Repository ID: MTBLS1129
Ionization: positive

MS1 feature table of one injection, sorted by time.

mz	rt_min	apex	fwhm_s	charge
670.844	2.74	5.3e3	2	2
461.511	2.74	4.4e3	2	-
406.207	2.74	3.9e3	2	-
454.227	2.74	3.3e3	3	-
435.720	2.74	3.1e3	2	-
592.314	2.75	1.0e4	2	3
415.253	2.75	9.4e3	2	1
460.214	2.75	4.7e3	2	3
435.473	2.75	3.8e3	2	2
599.390	2.75	1.8e4	2	1
300.198	2.75	9.3e3	3	-
263.138	2.75	8.2e3	2	1
548.286	2.75	5.5e3	2	-
366.199	2.75	5.3e3	2	3
548.799	2.75	4.6e3	2	-
453.974	2.75	4.1e3	3	2
418.553	2.76	1.3e4	2	3
333.144	2.76	7.5e3	2	-
360.237	2.76	5.6e3	2	-
627.327	2.76	5.2e3	2	2
255.945	2.76	1.3e4	3	-
343.130	2.76	8.4e3	2	-
273.955	2.76	6.2e3	4	-
257.975	2.76	5.5e3	11	-
525.863	2.77	3.5e3	2	-
596.647	2.77	3.1e3	4	3
536.787	2.78	1.2e4	2	-
536.537	2.78	1.2e4	2	2
544.630	2.78	7.5e3	2	-
397.226	2.78	6.0e3	2	2
544.972	2.78	5.7e3	3	-
545.296	2.78	3.7e3	2	-
715.044	2.78	3.4e3	2	3
106.085	2.78	7.0e3	2	-
344.218	2.78	5.2e3	1	-
476.934	2.78	4.5e3	2	-
539.280	2.78	3.5e3	2	-
537.284	2.78	3.3e3	3	-
420.761	2.79	6.1e3	3	-
421.268	2.79	3.3e3	3	-
